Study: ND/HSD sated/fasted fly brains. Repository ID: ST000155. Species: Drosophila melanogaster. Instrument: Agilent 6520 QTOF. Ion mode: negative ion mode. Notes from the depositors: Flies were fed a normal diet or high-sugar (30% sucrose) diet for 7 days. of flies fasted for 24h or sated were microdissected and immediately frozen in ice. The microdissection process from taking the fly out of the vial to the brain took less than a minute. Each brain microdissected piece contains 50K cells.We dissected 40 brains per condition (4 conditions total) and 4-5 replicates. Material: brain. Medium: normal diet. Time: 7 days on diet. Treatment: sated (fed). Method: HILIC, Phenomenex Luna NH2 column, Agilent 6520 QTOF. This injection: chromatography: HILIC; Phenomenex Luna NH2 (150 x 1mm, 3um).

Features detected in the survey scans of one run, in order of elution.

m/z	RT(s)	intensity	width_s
132.936	514	1.4e3	45
956.974	515	2.0e3	74
173.078	515	7.0e2	17
94.981	515	6.9e2	35
212.911	515	6.9e2	11
453.092	516	1.3e3	9
249.027	517	1.6e3	18
342.226	517	1.5e3	6
233.045	517	1.3e3	26
254.906	517	8.4e2	12
210.922	518	1.8e3	18
135.031	519	1.1e3	43
256.234	519	9.1e2	10
859.531	520	7.0e2	26
194.938	522	2.1e3	76
215.033	522	8.4e2	11
133.991	522	8.4e2	10
741.525	522	7.8e2	57
234.921	522	7.1e2	15
254.957	522	7.0e2	14
336.898	523	1.5e3	62
253.214	523	6.9e2	10
227.201	524	1.8e3	47
176.982	524	1.4e3	65
270.879	524	1.3e3	48
281.247	524	8.3e2	22
156.947	525	1.4e3	46
115.075	525	8.8e2	10
277.155	526	1.9e3	11
265.150	526	8.0e2	21
288.909	526	7.1e2	17
714.501	526	6.7e2	11
190.050	527	1.3e3	9
192.902	527	1.1e3	35
256.237	527	7.0e2	5
585.337	528	1.3e3	11
208.072	528	1.3e3	7
292.890	528	1.2e3	36
98.952	528	9.5e2	54
155.947	530	1.2e3	27
177.036	530	7.9e2	17
174.955	531	1.7e3	70
171.005	531	1.2e3	35
176.928	531	1.0e3	65
188.983	531	7.3e2	8
318.098	532	1.1e3	30
254.903	532	8.4e2	26
122.967	534	6.6e2	54
316.116	535	2.0e3	40
210.913	535	1.4e3	10
138.941	535	8.3e2	30
244.172	536	7.2e2	9
242.078	537	1.4e3	22
318.093	537	9.8e2	16
281.251	537	8.3e2	10
235.179	537	7.9e2	23
283.263	538	2.1e3	114
352.078	538	7.8e2	9
404.104	539	2.0e3	18
61.989	539	1.7e3	19
836.538	539	9.7e2	5
254.959	539	7.8e2	17
617.269	539	6.7e2	14
210.916	540	1.1e3	14
800.545	544	1.0e3	11
770.530	545	1.6e3	11
337.124	545	6.7e2	14
243.170	546	1.1e3	13
235.181	546	8.8e2	7
209.067	546	6.9e2	89
826.494	547	1.4e3	11
336.899	547	9.4e2	7
258.012	547	7.0e2	13
247.041	548	1.9e3	11
280.026	548	1.5e3	9
143.108	548	1.4e3	9
115.071	548	9.0e2	6
958.964	548	7.4e2	8
342.226	548	7.1e2	13
699.492	549	1.9e3	12
120.039	549	7.8e2	25
798.523	549	6.7e2	11
263.137	550	1.4e3	17
437.167	550	1.2e3	19
846.486	550	6.9e2	14
392.758	551	6.6e2	8
989.581	552	1.2e3	12
697.477	553	1.7e3	16
774.526	553	1.5e3	13
176.041	553	1.4e3	12
392.138	553	1.3e3	10
417.239	553	6.8e2	18
822.466	554	2.1e3	16
242.038	554	8.9e2	6
844.481	554	8.7e2	15
1005.555	554	6.8e2	10
400.094	555	1.2e3	8
987.566	555	1.2e3	12
227.197	556	1.8e3	14
842.457	556	8.8e2	16
